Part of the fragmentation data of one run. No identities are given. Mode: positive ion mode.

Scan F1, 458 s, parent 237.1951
192.0806[17]; 193.0868[4]; 194.0965[100]; 195.0999[16]; 220.0754[3].

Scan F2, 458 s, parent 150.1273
68.9835[6]; 82.0152[11]; 86.9942[18]; 89.0602[71]; 100.0248[40]; 105.0048[17]; 110.0090[13]; 118.0351[17]; 123.0154[5]; 128.0193[92]; 129.0205[9]; 134.0615[8]; 146.0318[19]; 150.1277[100].

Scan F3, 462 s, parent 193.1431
59.0500[9]; 82.0144[7]; 86.9942[8]; 89.0612[5]; 100.0248[18]; 105.0037[8]; 110.0102[12]; 118.0352[5]; 128.0193[100]; 129.0221[17]; 130.0167[22]; 146.0297[23]; 148.0293[4]; 151.0353[8].

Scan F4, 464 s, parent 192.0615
59.0500[9]; 68.9829[3]; 82.0153[6]; 86.9943[7]; 100.0248[16]; 105.0037[7]; 110.0104[12]; 118.0351[6]; 128.0194[100]; 129.0223[15]; 130.0185[11]; 146.0298[23]; 147.0310[4]; 151.0354[9].

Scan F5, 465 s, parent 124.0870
56.9659[4]; 79.0187[15]; 79.0557[1]; 79.9737[1]; 81.0711[2]; 83.0615[3]; 84.9608[3]; 88.0238[14]; 96.0458[1]; 106.0606[1]; 106.0668[7]; 122.0967[83]; 124.0871[100].

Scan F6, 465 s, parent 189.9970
59.0504[2]; 82.0144[5]; 86.9943[6]; 100.0248[14]; 105.0037[6]; 110.0090[14]; 118.0353[4]; 124.9613[2]; 128.0194[100]; 146.0298[22]; 149.0234[6]; 151.0354[8]; 164.9833[8]; 166.9813[12].

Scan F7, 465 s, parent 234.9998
101.0600[11]; 152.9491[8]; 155.0721[2]; 170.9578[17]; 172.9800[2]; 173.0822[2]; 186.1250[2]; 187.1325[2]; 188.1183[1]; 192.0806[17]; 194.0965[100]; 215.1631[10]; 217.1106[6]; 233.1765[2].

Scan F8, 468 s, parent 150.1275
82.0154[9]; 86.9943[16]; 89.0603[79]; 100.0249[34]; 105.0037[22]; 110.0103[10]; 118.0353[16]; 123.0156[5]; 128.0195[86]; 129.0224[8]; 134.0620[8]; 146.0302[20]; 148.1139[5]; 150.1279[100].

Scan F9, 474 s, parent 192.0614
59.0500[9]; 68.9836[3]; 82.0144[5]; 86.9943[7]; 100.0249[17]; 105.0038[8]; 110.0090[11]; 118.0353[5]; 128.0194[100]; 129.0204[15]; 130.0169[13]; 146.0298[24]; 147.0311[4]; 151.0352[8].

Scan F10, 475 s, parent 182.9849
84.9604[100]; 98.9847[39]; 102.9706[19]; 113.9640[45]; 123.0817[4]; 125.0608[4]; 125.9880[12]; 127.0173[14]; 131.9746[23]; 141.9603[4]; 143.9969[24]; 155.0481[4]; 159.9715[14]; 165.0924[5].

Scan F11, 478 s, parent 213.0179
84.9603[60]; 88.0763[40]; 88.9531[100]; 89.0610[3]; 95.0866[3]; 102.9716[12]; 106.9646[14]; 125.9874[5]; 129.9811[11]; 135.1178[4]; 143.9967[21]; 147.9896[25]; 171.1508[4]; 195.1402[4].

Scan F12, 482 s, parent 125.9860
58.0660[2]; 73.8826[2]; 81.0711[14]; 84.9609[10]; 102.9713[3]; 106.0666[3]; 124.0403[3]; 124.0778[19]; 124.0870[100].

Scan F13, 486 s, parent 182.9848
72.9382[3]; 84.9604[100]; 98.9846[36]; 102.9719[14]; 113.9653[44]; 118.9687[3]; 120.9823[3]; 123.0815[7]; 125.9875[9]; 127.0156[16]; 131.9746[21]; 141.9601[5]; 143.9987[14]; 159.9706[9].

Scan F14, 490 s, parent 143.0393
56.9660[2]; 59.0612[3]; 60.0457[1]; 62.9298[14]; 70.0133[3]; 79.0185[12]; 80.9413[1]; 88.0237[10]; 103.9571[7]; 120.0237[2]; 121.9663[100]; 131.9633[2].

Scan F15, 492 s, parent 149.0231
64.9280[20]; 86.9941[5]; 87.0455[5]; 89.0603[18]; 100.0249[13]; 105.0039[8]; 105.9554[5]; 118.0367[4]; 123.9646[100]; 124.9695[6]; 128.0194[34]; 146.0319[6]; 146.9809[6]; 149.0234[10].

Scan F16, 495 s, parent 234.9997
101.0612[31]; 152.9473[47]; 155.0715[5]; 170.9580[69]; 173.0145[10]; 173.0828[6]; 192.0834[11]; 193.9763[5]; 194.0966[100]; 204.8135[4]; 215.1653[18]; 217.1099[26]; 233.1757[10].

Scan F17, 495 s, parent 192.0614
59.0500[10]; 68.9837[3]; 82.0145[5]; 86.9943[7]; 100.0248[17]; 105.0037[8]; 110.0104[12]; 118.0352[6]; 128.0194[100]; 129.0222[15]; 130.0185[12]; 146.0298[24]; 147.0333[4]; 151.0354[9].

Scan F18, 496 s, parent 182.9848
84.9604[100]; 92.1189[4]; 95.0866[4]; 98.9847[35]; 102.9718[14]; 107.0869[4]; 113.9641[48]; 123.0823[10]; 125.9880[9]; 127.0171[14]; 131.9744[17]; 141.9603[10]; 143.9970[23]; 159.9711[14].

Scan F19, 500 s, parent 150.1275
68.9836[5]; 82.0153[9]; 86.9942[11]; 89.0603[57]; 100.0248[33]; 105.0038[16]; 110.0090[9]; 118.0352[12]; 128.0194[74]; 129.0221[7]; 134.0603[8]; 146.0300[20]; 148.1139[4]; 150.1278[100].

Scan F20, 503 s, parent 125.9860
60.0008[2]; 81.0714[12]; 83.0617[3]; 84.9612[11]; 99.0814[3]; 106.0662[3]; 109.0660[3]; 124.0417[3]; 124.0780[17]; 124.0871[100].

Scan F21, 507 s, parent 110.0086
67.0554[16]; 69.0459[24]; 70.0663[20]; 108.0813[100].

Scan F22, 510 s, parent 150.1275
68.9834[2]; 82.0152[8]; 86.9933[11]; 89.0603[70]; 100.0248[32]; 105.0037[19]; 110.0090[9]; 118.0351[13]; 128.0194[75]; 129.0224[9]; 134.0600[9]; 146.0299[18]; 148.1139[5]; 150.1278[100].

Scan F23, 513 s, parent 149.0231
64.9281[24]; 82.0153[5]; 86.9944[4]; 89.0603[18]; 100.0249[15]; 105.0039[8]; 105.9555[5]; 118.0353[6]; 123.9646[100]; 124.9693[5]; 128.0194[30]; 146.0300[6]; 146.9803[7]; 149.0233[7].

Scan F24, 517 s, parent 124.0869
56.9661[5]; 70.0138[1]; 76.9659[1]; 79.0193[13]; 81.0710[1]; 83.0619[2]; 84.9609[1]; 88.0246[18]; 96.0455[1]; 100.0254[1]; 106.0667[6]; 122.0615[1]; 122.0967[74]; 124.0871[100].

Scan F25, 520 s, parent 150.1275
68.9834[2]; 82.0153[7]; 86.9942[10]; 89.0603[63]; 100.0248[29]; 105.0049[15]; 110.0103[7]; 118.0354[11]; 128.0194[67]; 129.0222[5]; 134.0601[9]; 135.1057[4]; 146.0297[15]; 150.1278[100].

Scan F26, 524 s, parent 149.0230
64.9280[23]; 82.0151[4]; 86.9942[5]; 89.0603[20]; 100.0248[10]; 105.0036[7]; 105.9554[6]; 118.0363[6]; 123.9645[100]; 124.9685[6]; 128.0194[29]; 146.0298[8]; 146.9805[9]; 149.0234[8].

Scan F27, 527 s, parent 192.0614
59.0500[8]; 82.0145[6]; 86.9943[7]; 100.0249[16]; 105.0037[8]; 110.0104[13]; 118.0353[6]; 128.0194[100]; 129.0222[16]; 130.0185[13]; 146.0298[24]; 147.0313[4]; 148.0272[4]; 151.0355[10].

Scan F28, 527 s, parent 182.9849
72.9385[6]; 84.9604[100]; 98.9847[42]; 102.9718[15]; 107.0874[4]; 113.9641[34]; 121.1026[4]; 123.0814[8]; 125.9873[10]; 127.0172[15]; 131.9759[12]; 143.9987[16]; 159.9714[14]; 165.0921[4].

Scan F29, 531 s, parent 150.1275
68.9837[4]; 82.0152[6]; 86.9934[9]; 89.0604[53]; 100.0248[25]; 105.0037[17]; 110.0104[9]; 118.0352[11]; 128.0195[56]; 129.0211[6]; 134.0619[7]; 146.0299[17]; 148.1140[4]; 150.1278[100].

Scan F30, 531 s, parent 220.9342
59.0503[4]; 84.9610[10]; 87.0448[100]; 88.0230[5]; 90.9781[32]; 158.9734[5].

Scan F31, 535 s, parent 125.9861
81.0711[5]; 84.0457[2]; 84.9611[10]; 86.0612[2]; 92.0094[3]; 92.1188[3]; 106.0663[4]; 109.0771[3]; 124.0406[4]; 124.0779[19]; 124.0871[100].

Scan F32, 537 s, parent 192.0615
59.0500[7]; 68.9836[3]; 82.0144[5]; 86.9943[8]; 100.0248[15]; 105.0037[8]; 110.0104[13]; 118.0352[5]; 128.0194[100]; 129.0223[16]; 130.0185[12]; 146.0298[24]; 147.0330[4]; 151.0353[10].

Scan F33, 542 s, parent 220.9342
84.9612[12]; 87.0455[100]; 90.9730[6]; 90.9782[37]; 158.0133[8].

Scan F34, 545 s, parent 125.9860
81.0708[4]; 83.0618[3]; 84.9609[6]; 124.0403[4]; 124.0779[19]; 124.0871[100].

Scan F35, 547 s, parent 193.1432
59.0500[8]; 82.0144[5]; 86.9942[8]; 89.0603[4]; 100.0248[16]; 105.0037[8]; 110.0090[12]; 118.0352[6]; 128.0193[100]; 129.0221[17]; 130.0184[20]; 146.0298[21]; 147.0307[4]; 151.0352[10].

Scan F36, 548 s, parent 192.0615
59.0500[7]; 68.9836[3]; 82.0146[5]; 86.9943[8]; 100.0248[14]; 105.0037[7]; 110.0104[14]; 118.0353[6]; 128.0194[100]; 129.0223[16]; 130.0185[11]; 146.0299[22]; 147.0331[4]; 151.0353[9].

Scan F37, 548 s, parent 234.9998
62.0025[5]; 101.0612[38]; 139.9829[6]; 152.9493[37]; 155.0715[7]; 170.9578[65]; 185.7980[7]; 192.0830[21]; 194.0963[100]; 200.0473[7]; 215.1652[8]; 217.1103[27]; 219.1422[7].

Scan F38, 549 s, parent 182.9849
56.9660[4]; 84.9604[100]; 95.0868[5]; 98.9847[39]; 99.0457[4]; 102.9718[15]; 107.0869[3]; 113.9639[30]; 123.0822[12]; 125.9882[13]; 127.0173[15]; 131.9761[17]; 143.9971[18]; 159.9709[9].

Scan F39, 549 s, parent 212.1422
81.0711[4]; 84.9604[61]; 86.9569[5]; 86.9653[5]; 88.0763[30]; 88.9532[100]; 99.0449[4]; 102.9717[14]; 106.9635[17]; 125.9877[5]; 129.9803[6]; 143.9987[16]; 147.9898[26]; 212.1435[74].

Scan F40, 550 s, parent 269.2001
88.9358[3]; 90.9781[13]; 92.1162[2]; 98.9848[23]; 153.8022[3]; 241.1732[3]; 244.8461[3]; 269.2015[100].

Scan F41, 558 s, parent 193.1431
59.0500[9]; 82.0144[5]; 86.9942[9]; 89.0602[5]; 100.0248[18]; 105.0037[9]; 110.0103[14]; 118.0352[6]; 128.0194[100]; 129.0222[17]; 130.0168[21]; 146.0298[22]; 148.0293[4]; 151.0354[10].

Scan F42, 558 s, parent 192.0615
59.0500[7]; 68.9836[3]; 82.0143[5]; 86.9933[8]; 100.0247[16]; 105.0036[8]; 110.0089[14]; 118.0351[6]; 128.0193[100]; 129.0203[16]; 130.0183[11]; 146.0297[23]; 147.0310[4]; 151.0351[8].

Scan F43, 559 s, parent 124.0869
56.9661[7]; 70.0137[3]; 79.0185[19]; 81.0708[1]; 83.0615[4]; 84.9609[5]; 88.0238[20]; 96.0459[2]; 106.0664[2]; 122.0966[98]; 124.0871[100].

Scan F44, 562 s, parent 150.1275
68.9835[4]; 82.0145[8]; 86.9943[11]; 89.0612[46]; 100.0248[26]; 105.0049[17]; 110.0103[8]; 118.0366[10]; 128.0210[58]; 129.0221[5]; 134.0619[7]; 146.0319[15]; 148.1140[5]; 150.1298[100].

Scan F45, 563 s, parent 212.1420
84.9613[64]; 86.9567[8]; 86.9653[4]; 88.0773[29]; 88.9543[100]; 95.0867[3]; 102.9715[7]; 106.9649[17]; 125.9869[3]; 129.9812[13]; 143.9987[15]; 146.0314[4]; 147.9897[21]; 171.1522[4].

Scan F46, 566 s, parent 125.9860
56.9418[2]; 81.0711[3]; 83.0617[3]; 83.0710[3]; 84.9613[10]; 106.0665[3]; 124.0405[3]; 124.0778[14]; 124.0872[100].

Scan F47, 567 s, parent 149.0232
64.9280[22]; 73.0661[5]; 86.9940[6]; 89.0602[18]; 100.0247[15]; 105.0047[8]; 105.9553[6]; 118.0363[6]; 123.9645[100]; 124.9694[6]; 128.0193[33]; 146.0298[7]; 146.9805[8]; 149.0237[7].

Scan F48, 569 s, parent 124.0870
56.9661[7]; 58.0752[1]; 70.0138[2]; 79.0185[13]; 80.0505[1]; 83.0616[2]; 84.9609[1]; 88.0238[17]; 97.0298[1]; 106.0660[4]; 107.0752[1]; 117.9525[1]; 122.0967[89]; 124.0872[100].

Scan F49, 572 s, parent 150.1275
68.9836[5]; 82.0153[7]; 86.9941[7]; 89.0612[46]; 100.0248[26]; 105.0037[14]; 110.0103[6]; 118.0365[11]; 128.0194[54]; 129.0221[5]; 134.0602[7]; 146.0297[16]; 148.1140[6]; 150.1277[100].

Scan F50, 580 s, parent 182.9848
67.0554[4]; 84.9603[100]; 95.0866[4]; 98.9846[36]; 102.9716[12]; 113.9639[34]; 123.0821[14]; 125.9882[11]; 127.0172[16]; 131.9758[12]; 141.9599[4]; 143.9984[16]; 159.9697[4]; 162.0086[4].

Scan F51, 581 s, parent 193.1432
59.0500[8]; 82.0144[6]; 86.9942[8]; 89.0602[5]; 100.0248[16]; 105.0036[7]; 110.0103[13]; 118.0351[5]; 128.0193[100]; 129.0222[18]; 130.0184[20]; 146.0297[21]; 148.0293[5]; 151.0353[9].

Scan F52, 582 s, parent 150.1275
82.0144[6]; 86.9942[9]; 89.0603[39]; 100.0249[23]; 105.0048[10]; 110.0102[5]; 118.0365[9]; 123.0151[3]; 128.0194[49]; 129.0205[7]; 134.0600[7]; 146.0299[11]; 148.1141[5]; 150.1277[100].

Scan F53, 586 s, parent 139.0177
56.9657[100]; 98.9849[47]; 121.0414[36]; 128.9525[6].

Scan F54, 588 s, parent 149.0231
64.9280[27]; 82.0153[4]; 86.9941[5]; 89.0603[23]; 100.0259[12]; 105.0039[7]; 105.9551[4]; 118.0363[5]; 123.9645[100]; 124.9695[4]; 128.0194[30]; 146.0300[7]; 146.9805[8]; 149.0255[7].

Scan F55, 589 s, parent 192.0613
59.0500[8]; 68.9835[3]; 82.0144[5]; 86.9942[7]; 100.0248[16]; 105.0036[8]; 110.0090[13]; 118.0352[5]; 128.0194[100]; 129.0204[18]; 130.0167[13]; 146.0298[22]; 147.0310[5]; 151.0353[11].

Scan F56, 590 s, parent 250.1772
51.9767[2]; 57.0347[3]; 59.0500[61]; 84.9603[100]; 89.0772[3]; 101.0609[6]; 102.9718[14]; 103.0401[3]; 117.0923[3]; 125.9879[15]; 143.9987[33]; 162.0094[4]; 167.0140[3]; 250.1810[21].

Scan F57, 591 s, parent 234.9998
59.9564[5]; 101.0607[11]; 147.9691[6]; 152.9492[37]; 170.9601[58]; 192.0832[16]; 194.0968[100]; 215.1662[13]; 217.1086[13].

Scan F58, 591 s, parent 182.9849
84.9603[100]; 98.9846[44]; 99.0452[5]; 102.9719[20]; 113.9642[36]; 116.9734[6]; 121.1027[5]; 123.0813[10]; 125.0612[6]; 125.9878[6]; 127.0174[14]; 131.9761[14]; 143.9988[16]; 159.9704[5].

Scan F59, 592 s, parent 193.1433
59.0500[7]; 82.0145[6]; 86.9942[9]; 89.0603[5]; 100.0248[17]; 105.0036[9]; 110.0090[13]; 118.0351[5]; 128.0194[100]; 129.0205[18]; 130.0167[21]; 146.0298[21]; 148.0292[5]; 151.0353[9].

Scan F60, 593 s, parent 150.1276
82.0152[5]; 86.9942[9]; 89.0603[47]; 100.0248[25]; 105.0037[14]; 110.0102[6]; 118.0353[12]; 123.0158[4]; 128.0194[51]; 129.0221[6]; 134.0618[9]; 146.0318[15]; 148.1138[4]; 150.1277[100].

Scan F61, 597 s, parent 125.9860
58.0664[2]; 79.0556[2]; 81.0710[5]; 84.0453[2]; 84.9607[5]; 92.9565[2]; 106.0664[4]; 124.0779[13]; 124.0871[100].

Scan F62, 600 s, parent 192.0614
59.0500[8]; 68.9836[3]; 82.0152[5]; 86.9942[7]; 100.0247[15]; 105.0048[8]; 110.0103[12]; 118.0352[5]; 128.0193[100]; 129.0221[17]; 130.0167[11]; 146.0297[25]; 147.0327[4]; 151.0352[10].

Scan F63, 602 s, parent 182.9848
83.0867[5]; 84.9603[100]; 95.0867[5]; 98.9847[39]; 99.0455[4]; 102.9720[20]; 113.9642[31]; 123.0822[11]; 125.9879[15]; 127.0170[15]; 131.9752[7]; 143.9966[22]; 159.9705[5]; 165.0930[4].

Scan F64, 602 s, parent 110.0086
69.0457[33]; 70.0663[25]; 81.9858[11]; 108.0814[100].

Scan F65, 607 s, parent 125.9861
81.0709[8]; 84.9610[10]; 89.0456[2]; 97.0598[2]; 109.0774[3]; 124.0409[4]; 124.0778[18]; 124.0871[100].

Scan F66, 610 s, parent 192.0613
59.0500[7]; 68.9836[3]; 82.0153[6]; 86.9943[6]; 100.0248[16]; 105.0037[8]; 110.0104[12]; 118.0352[6]; 128.0194[100]; 129.0222[15]; 130.0185[12]; 146.0298[24]; 147.0332[4]; 151.0352[11].

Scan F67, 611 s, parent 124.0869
56.9660[7]; 70.0136[2]; 79.0186[17]; 79.0556[2]; 81.0711[2]; 83.0619[2]; 88.0237[15]; 106.0665[2]; 116.0071[1]; 122.0967[100]; 124.0871[92].

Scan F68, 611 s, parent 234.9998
82.9123[6]; 101.0612[47]; 152.9492[44]; 155.0715[12]; 170.9582[71]; 173.0152[8]; 192.0822[9]; 194.0963[100]; 215.1643[10]; 217.1096[8].

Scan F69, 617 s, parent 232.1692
131.0868[11]; 159.1184[16]; 173.0824[6]; 185.1197[42]; 186.1290[19]; 187.1145[10]; 214.1590[100]; 215.1635[14]; 217.1091[8].

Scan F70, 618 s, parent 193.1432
59.0500[7]; 82.0152[6]; 86.9943[8]; 89.0602[5]; 100.0248[17]; 105.0037[8]; 110.0103[12]; 118.0352[6]; 128.0194[100]; 129.0222[18]; 130.0185[20]; 146.0297[21]; 148.0292[4]; 151.0352[10].

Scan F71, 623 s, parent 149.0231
64.9281[22]; 86.9943[5]; 89.0603[22]; 100.0249[17]; 105.0038[8]; 105.9552[6]; 118.0363[6]; 123.9645[100]; 124.9691[7]; 128.0195[39]; 134.0609[4]; 146.0317[12]; 146.9822[9]; 149.0236[8].

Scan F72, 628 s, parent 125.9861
63.0134[2]; 81.0712[5]; 83.0615[2]; 84.0456[3]; 84.9610[11]; 92.1154[3]; 106.0667[3]; 109.0768[4]; 109.1019[3]; 124.0402[5]; 124.0781[14]; 124.0871[100].

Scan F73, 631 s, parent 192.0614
59.0500[7]; 68.9837[4]; 82.0153[7]; 86.9943[9]; 100.0248[17]; 105.0037[8]; 110.0103[13]; 118.0351[5]; 128.0193[100]; 129.0221[17]; 130.0185[11]; 146.0298[24]; 147.0331[5]; 151.0353[11].

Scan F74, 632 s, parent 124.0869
56.9661[6]; 70.0137[2]; 79.0193[16]; 83.0616[2]; 84.9612[2]; 88.0246[21]; 96.0458[1]; 97.0295[2]; 106.0664[2]; 122.0966[100]; 124.0871[100].

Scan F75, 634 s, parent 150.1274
68.9835[3]; 82.0145[5]; 86.9942[7]; 89.0603[37]; 100.0248[19]; 105.0037[11]; 110.0104[5]; 118.0366[7]; 128.0194[43]; 129.0221[5]; 134.0618[5]; 146.0298[13]; 148.1140[5]; 150.1278[100].

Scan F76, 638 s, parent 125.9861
84.9609[4]; 92.1196[2]; 124.0406[3]; 124.0872[100].

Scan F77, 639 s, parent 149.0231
64.9281[20]; 82.0151[5]; 89.0603[22]; 100.0248[16]; 105.0037[10]; 105.9558[5]; 118.0362[5]; 123.9646[100]; 124.9693[5]; 128.0194[44]; 146.0299[10]; 146.9823[8]; 147.0935[5]; 149.0252[9].

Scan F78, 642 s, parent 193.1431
59.0500[9]; 82.0145[6]; 86.9933[9]; 89.0602[4]; 100.0249[16]; 105.0037[11]; 110.0090[15]; 118.0352[6]; 128.0195[100]; 129.0221[19]; 130.0168[22]; 146.0298[20]; 147.0310[4]; 151.0354[11].

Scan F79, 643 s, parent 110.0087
67.0556[20]; 69.0460[47]; 70.0664[49]; 108.0812[100].

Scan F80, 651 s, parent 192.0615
59.0500[6]; 68.9829[3]; 82.0144[6]; 86.9942[8]; 100.0248[17]; 105.0036[9]; 110.0103[13]; 118.0353[5]; 128.0193[100]; 129.0222[15]; 130.0185[12]; 146.0297[23]; 147.0313[4]; 151.0352[10].

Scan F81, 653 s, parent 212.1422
84.9604[52]; 86.9569[5]; 88.0762[23]; 88.9531[100]; 95.0867[5]; 102.9714[5]; 106.9646[15]; 125.9876[9]; 129.9808[13]; 135.1180[4]; 143.9983[12]; 147.9899[19]; 171.1506[6]; 212.1432[89].

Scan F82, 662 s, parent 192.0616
59.0500[10]; 68.9829[5]; 82.0144[8]; 86.9933[11]; 100.0248[24]; 105.0036[13]; 110.0089[11]; 118.0351[7]; 128.0194[100]; 129.0220[17]; 130.0167[12]; 146.0297[23]; 147.0306[4]; 151.0353[12].

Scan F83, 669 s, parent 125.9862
81.0710[4]; 82.0777[2]; 83.0614[3]; 109.0772[4]; 124.0777[13]; 124.0871[100].

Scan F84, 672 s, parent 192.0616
59.0501[10]; 68.9836[3]; 82.0145[9]; 86.9934[12]; 100.0249[24]; 101.0270[3]; 105.0038[12]; 110.0103[13]; 118.0352[8]; 128.0195[100]; 129.0206[16]; 130.0184[10]; 146.0299[20]; 151.0355[13].

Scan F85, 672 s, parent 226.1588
69.0710[3]; 90.9772[100]; 91.0556[2]; 95.0865[3]; 100.1133[3]; 113.9654[3]; 114.9579[3]; 116.9735[10]; 117.9802[17]; 119.9764[5]; 158.9664[11]; 159.9702[3]; 161.9714[9]; 226.1591[73].

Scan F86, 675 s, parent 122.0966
79.0552[1]; 122.0966[100].

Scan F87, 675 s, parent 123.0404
79.0192[71]; 79.0555[52]; 83.0612[100]; 88.0240[38]; 92.1181[30]; 106.0665[65].

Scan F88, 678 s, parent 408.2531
86.0971[59]; 87.1011[4]; 145.0648[33]; 146.0701[3]; 175.0754[13]; 175.1006[3]; 187.0990[8]; 188.1069[13]; 202.0958[4]; 202.1226[100]; 203.1289[27]; 204.1371[7]; 390.2492[4]; 408.2533[41].

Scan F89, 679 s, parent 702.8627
56.0751[5]; 65.0052[5]; 81.1000[5]; 89.0558[5]; 89.0610[9]; 90.9782[100]; 106.9655[6]; 158.9662[44]; 179.1802[7]; 219.0934[6]; 226.9517[68]; 354.8043[6]; 362.9300[15].

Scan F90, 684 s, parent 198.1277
72.0457[3]; 74.0972[79]; 81.0712[2]; 83.0865[2]; 90.9772[35]; 100.0762[28]; 158.1553[7]; 198.1278[100].

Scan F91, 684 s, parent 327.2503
51.9175[3]; 95.0504[7]; 98.9847[100]; 105.0742[3]; 107.0507[5]; 164.9895[3]; 174.9942[7]; 178.9639[3]; 268.0922[9]; 275.2047[5]; 285.0996[14]; 293.2121[6]; 327.2502[49].

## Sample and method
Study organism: Law enforcement seizures, Powder
Study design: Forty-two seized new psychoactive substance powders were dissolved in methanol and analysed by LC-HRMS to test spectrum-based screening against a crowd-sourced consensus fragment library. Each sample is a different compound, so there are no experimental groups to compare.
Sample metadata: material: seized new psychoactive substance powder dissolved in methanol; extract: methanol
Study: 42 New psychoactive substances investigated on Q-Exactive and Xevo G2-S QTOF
